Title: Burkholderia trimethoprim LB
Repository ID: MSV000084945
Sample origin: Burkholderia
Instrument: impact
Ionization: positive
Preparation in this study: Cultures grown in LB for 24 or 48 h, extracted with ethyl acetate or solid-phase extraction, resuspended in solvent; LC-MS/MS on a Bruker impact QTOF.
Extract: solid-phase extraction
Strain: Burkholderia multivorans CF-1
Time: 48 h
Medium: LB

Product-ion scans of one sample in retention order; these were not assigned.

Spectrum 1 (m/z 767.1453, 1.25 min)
294.029, 5 | 296.027, 4 | 312.039, 42 | 313.043, 6 | 314.037, 26 | 322.024, 6 | 324.022, 4 | 365.065, 8 | 366.054, 3 | 367.062, 5 | 383.076, 100 | 384.080, 18 | 385.074, 63 | 386.077, 7 | 387.071, 6

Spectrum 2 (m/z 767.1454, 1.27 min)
294.029, 5 | 296.027, 4 | 312.039, 41 | 313.043, 6 | 314.037, 24 | 322.025, 6 | 324.020, 4 | 365.066, 8 | 366.053, 3 | 367.063, 5 | 383.076, 100 | 384.079, 19 | 385.073, 66 | 386.077, 7 | 387.072, 6

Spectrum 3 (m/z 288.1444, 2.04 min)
81.045, 5 | 110.059, 11 | 111.066, 4 | 123.066, 50 | 187.097, 6 | 201.113, 9 | 202.121, 6 | 217.107, 4 | 229.108, 22 | 230.115, 51 | 232.095, 5 | 233.103, 22 | 245.103, 42 | 246.110, 4 | 247.118, 12 | 257.103, 36 | 258.110, 5 | 259.082, 3 | 261.097, 100 | 275.113, 66

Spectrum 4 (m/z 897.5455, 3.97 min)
70.065, 8 | 126.055, 3 | 169.133, 15 | 183.149, 16 | 197.128, 31 | 198.132, 3 | 211.144, 34 | 212.147, 4 | 213.123, 6 | 229.154, 14 | 263.139, 15 | 326.207, 52 | 327.210, 9 | 346.151, 5 | 360.192, 43 | 361.195, 8 | 363.177, 5 | 439.291, 100 | 440.294, 25 | 446.214, 3 | 459.260, 80 | 460.263, 21 | 461.271, 5 | 474.209, 14 | 475.213, 4 | 684.346, 4

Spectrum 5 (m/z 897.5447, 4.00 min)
70.065, 8 | 126.055, 4 | 169.133, 17 | 183.149, 17 | 197.128, 32 | 211.144, 36 | 212.147, 4 | 213.123, 5 | 229.155, 16 | 263.138, 14 | 326.207, 55 | 327.210, 9 | 346.151, 4 | 360.192, 41 | 361.196, 8 | 363.178, 4 | 439.291, 100 | 440.294, 24 | 441.296, 3 | 446.214, 3 | 459.259, 81 | 460.263, 20 | 461.269, 6 | 474.210, 14 | 475.213, 3 | 684.347, 4

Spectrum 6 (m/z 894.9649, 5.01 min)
466.240, 2 | 579.326, 1 | 872.450, 3 | 872.952, 3 | 873.453, 2 | 873.953, 1 | 885.456, 1 | 885.957, 1 | 886.457, 1 | 894.963, 100

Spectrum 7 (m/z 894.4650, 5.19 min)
466.241, 2 | 579.325, 1 | 678.396, 1 | 872.452, 5 | 872.954, 4 | 873.455, 2 | 873.956, 1 | 885.459, 1 | 885.958, 1 | 886.457, 1 | 894.464, 100

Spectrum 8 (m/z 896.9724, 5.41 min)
872.453, 4 | 872.954, 4 | 894.465, 80 | 894.967, 100 | 895.467, 56

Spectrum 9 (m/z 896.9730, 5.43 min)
872.452, 4 | 872.953, 4 | 894.465, 81 | 894.967, 100 | 895.467, 57

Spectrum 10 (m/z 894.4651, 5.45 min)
466.241, 1 | 579.325, 1 | 678.394, 1 | 872.452, 5 | 872.954, 5 | 873.455, 3 | 873.956, 1 | 885.460, 1 | 885.958, 2 | 886.459, 1 | 894.465, 100

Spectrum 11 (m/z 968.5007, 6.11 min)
945.986, 2 | 946.485, 2 | 946.987, 1 | 968.498, 100

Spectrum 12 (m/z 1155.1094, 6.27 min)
967.994, 93 | 968.496, 100 | 968.998, 59 | 969.499, 24 | 970.001, 7

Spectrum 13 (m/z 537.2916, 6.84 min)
70.066, 4 | 99.045, 3 | 110.062, 5 | 116.070, 6 | 122.059, 4 | 134.080, 11 | 152.091, 8 | 167.142, 5 | 176.034, 3 | 218.056, 4 | 235.080, 5 | 277.115, 5 | 283.128, 7 | 326.136, 4 | 352.112, 6 | 369.141, 6 | 535.273, 10 | 537.290, 100

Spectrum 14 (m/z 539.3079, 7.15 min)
70.065, 6 | 84.081, 5 | 116.071, 9 | 122.060, 4 | 129.102, 7 | 134.081, 7 | 152.091, 6 | 220.073, 3 | 272.169, 4 | 277.113, 11 | 346.089, 4 | 346.199, 5 | 357.143, 6 | 539.306, 100

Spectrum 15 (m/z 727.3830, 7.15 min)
70.066, 4 | 84.080, 4 | 126.055, 4 | 128.070, 7 | 130.086, 4 | 147.112, 7 | 226.154, 5 | 244.165, 47 | 245.168, 6 | 291.112, 4 | 302.105, 4 | 303.112, 22 | 341.218, 53 | 342.220, 9 | 359.175, 100 | 360.177, 26 | 387.171, 3 | 413.263, 9 | 516.245, 4 | 727.379, 72

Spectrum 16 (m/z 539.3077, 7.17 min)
70.065, 5 | 84.081, 5 | 116.071, 8 | 129.102, 8 | 134.081, 9 | 272.172, 5 | 277.113, 9 | 292.227, 4 | 346.089, 7 | 346.201, 5 | 357.140, 6 | 539.307, 100

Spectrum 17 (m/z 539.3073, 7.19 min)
70.066, 6 | 84.081, 6 | 116.071, 11 | 122.059, 5 | 129.102, 10 | 134.080, 10 | 152.090, 6 | 277.113, 9 | 346.089, 10 | 346.200, 7 | 357.139, 5 | 539.305, 100

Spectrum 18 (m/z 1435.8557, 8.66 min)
95.086, 5 | 229.122, 4 | 246.149, 8 | 265.158, 4 | 271.169, 6 | 272.165, 8 | 283.169, 9 | 285.185, 3 | 290.175, 8 | 295.169, 6 | 359.237, 4 | 361.252, 7 | 377.247, 8 | 379.263, 14 | 380.267, 3 | 387.232, 11 | 388.234, 3 | 396.289, 5 | 405.242, 27 | 406.246, 7 | 423.253, 57 | 424.256, 17 | 440.279, 4 | 455.279, 3 | 624.404, 7 | 625.409, 3 | 642.415, 21 | 643.419, 8 | 668.394, 5 | 686.405, 28 | 687.409, 11 | 718.431, 100 | 719.434, 44 | 720.437, 10 | 1435.853, 24

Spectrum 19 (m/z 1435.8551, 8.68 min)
95.086, 4 | 229.122, 4 | 246.149, 8 | 265.159, 4 | 271.169, 5 | 272.165, 8 | 283.169, 8 | 285.185, 3 | 290.175, 6 | 295.169, 5 | 359.238, 4 | 361.253, 7 | 377.247, 8 | 379.263, 15 | 380.267, 4 | 387.231, 11 | 388.235, 3 | 396.289, 5 | 405.242, 27 | 406.246, 7 | 423.253, 56 | 424.256, 14 | 440.279, 4 | 624.405, 7 | 642.415, 21 | 643.419, 9 | 668.394, 5 | 686.405, 27 | 687.409, 11 | 718.431, 100 | 719.434, 43 | 720.437, 10 | 1435.854, 23

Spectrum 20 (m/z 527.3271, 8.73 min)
256.170, 100 | 257.173, 16 | 272.164, 57 | 273.168, 11

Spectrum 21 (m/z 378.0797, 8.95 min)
125.071, 4 | 208.144, 4 | 209.128, 14 | 210.131, 3 | 218.129, 7 | 261.060, 9 | 272.053, 100 | 273.056, 19 | 274.051, 4 | 275.175, 8 | 288.047, 4 | 292.202, 12 | 293.186, 6 | 300.047, 24 | 301.051, 5 | 302.186, 10 | 303.190, 4 | 317.050, 32 | 318.054, 6 | 360.068, 26 | 361.072, 5 | 376.259, 68 | 378.079, 71

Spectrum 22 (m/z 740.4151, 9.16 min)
346.091, 4 | 364.100, 25 | 365.104, 6 | 366.102, 2 | 448.246, 16 | 449.250, 5 | 528.344, 3 | 664.396, 48 | 665.400, 23 | 666.401, 4 | 740.411, 100

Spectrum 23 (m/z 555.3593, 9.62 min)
270.186, 100 | 271.189, 18 | 286.181, 71 | 287.184, 11

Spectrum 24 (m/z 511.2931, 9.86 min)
123.044, 8 | 167.143, 6 | 291.144, 10 | 314.103, 6 | 317.124, 5 | 330.132, 5 | 481.247, 6 | 511.291, 100

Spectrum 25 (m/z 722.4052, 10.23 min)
206.114, 3 | 432.251, 10 | 510.332, 3 | 646.385, 75 | 647.389, 30 | 648.401, 34 | 649.405, 4 | 703.440, 3 | 722.400, 100

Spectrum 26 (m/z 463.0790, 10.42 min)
317.051, 8 | 318.056, 4 | 359.085, 15 | 361.022, 10 | 376.045, 56 | 377.050, 12 | 378.044, 5 | 385.101, 4 | 401.042, 4 | 417.073, 13 | 418.077, 6 | 419.084, 4 | 463.078, 100

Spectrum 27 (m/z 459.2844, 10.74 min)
125.060, 3 | 138.052, 11 | 263.161, 10 | 316.223, 5 | 362.229, 18 | 459.282, 100

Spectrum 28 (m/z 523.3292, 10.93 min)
341.162, 8 | 342.167, 7 | 356.185, 13 | 493.281, 7 | 523.327, 100

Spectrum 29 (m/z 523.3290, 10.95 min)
324.161, 3 | 341.162, 11 | 342.169, 7 | 356.186, 14 | 493.283, 6 | 507.297, 5 | 523.329, 100

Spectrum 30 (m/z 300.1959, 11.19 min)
130.065, 5 | 144.081, 7 | 159.068, 6 | 172.075, 13 | 173.083, 20 | 176.070, 6 | 184.076, 7 | 198.091, 10 | 212.107, 5 | 298.216, 13 | 300.196, 100

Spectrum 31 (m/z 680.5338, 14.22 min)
231.142, 7 | 350.258, 41 | 350.760, 17 | 351.260, 4 | 353.266, 100 | 354.270, 17 | 515.395, 23 | 515.896, 14 | 516.397, 5

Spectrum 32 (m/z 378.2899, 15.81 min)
85.101, 19 | 112.028, 18 | 131.001, 33 | 267.268, 22 | 323.227, 21 | 341.304, 39 | 378.287, 100

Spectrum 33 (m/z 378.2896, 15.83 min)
131.002, 35 | 267.268, 31 | 323.226, 30 | 341.303, 50 | 378.289, 100

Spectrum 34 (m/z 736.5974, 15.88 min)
378.289, 16 | 378.792, 8 | 381.298, 100 | 382.301, 19 | 557.443, 11 | 557.945, 8 | 558.445, 3

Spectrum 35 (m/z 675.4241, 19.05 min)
119.086, 3 | 675.423, 100

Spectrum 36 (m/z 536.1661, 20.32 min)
73.047, 37 | 147.066, 60 | 148.067, 8 | 149.045, 46 | 150.045, 5 | 167.056, 7 | 207.032, 8 | 221.085, 15 | 223.065, 6 | 225.043, 11 | 239.095, 7 | 265.019, 6 | 281.051, 100 | 282.052, 22 | 283.049, 10 | 299.062, 66 | 300.063, 15 | 301.063, 5 | 326.967, 15 | 341.018, 6 | 344.978, 11 | 415.038, 8 | 503.107, 22 | 504.109, 10 | 505.106, 6 | 519.138, 15 | 520.138, 7 | 536.165, 11

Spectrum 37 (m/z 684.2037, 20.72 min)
73.047, 100 | 74.048, 6 | 147.066, 63 | 148.067, 9 | 149.045, 43 | 167.055, 7 | 207.032, 41 | 208.032, 8 | 221.084, 77 | 222.086, 13 | 223.065, 12 | 225.043, 30 | 226.043, 5 | 239.095, 25 | 266.999, 33 | 268.000, 9 | 281.051, 31 | 282.052, 9 | 285.010, 24 | 295.101, 7 | 299.062, 19 | 324.989, 7 | 341.018, 72 | 342.020, 20 | 343.017, 11 | 355.070, 39 | 356.071, 11 | 357.069, 6 | 359.028, 51 | 360.030, 17 | 361.027, 7 | 400.984, 10 | 429.089, 47 | 430.091, 15 | 431.087, 7 | 684.203, 76

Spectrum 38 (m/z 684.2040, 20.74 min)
73.047, 100 | 74.047, 7 | 147.066, 76 | 148.066, 8 | 149.045, 42 | 167.056, 6 | 207.033, 45 | 208.034, 9 | 221.084, 80 | 222.086, 15 | 223.064, 13 | 225.043, 39 | 226.044, 8 | 239.096, 27 | 267.000, 32 | 268.001, 8 | 281.052, 35 | 282.053, 8 | 285.011, 20 | 299.062, 19 | 324.988, 9 | 341.018, 87 | 342.018, 26 | 343.015, 13 | 355.071, 45 | 356.070, 13 | 357.067, 7 | 359.030, 54 | 360.030, 18 | 361.030, 9 | 400.985, 12 | 418.998, 6 | 429.089, 48 | 430.089, 19 | 431.088, 7 | 684.203, 87

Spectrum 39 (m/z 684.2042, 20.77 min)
73.047, 74 | 74.048, 4 | 147.066, 54 | 148.065, 5 | 149.045, 32 | 207.033, 32 | 208.033, 5 | 221.085, 58 | 222.086, 14 | 223.065, 9 | 225.043, 25 | 226.045, 5 | 239.095, 24 | 266.999, 23 | 281.051, 23 | 282.052, 5 | 285.010, 19 | 299.062, 16 | 324.986, 6 | 341.018, 62 | 342.019, 19 | 343.017, 10 | 355.070, 37 | 356.071, 10 | 359.030, 42 | 360.030, 13 | 361.028, 7 | 400.985, 13 | 418.997, 5 | 429.089, 50 | 430.090, 18 | 431.087, 12 | 684.203, 100
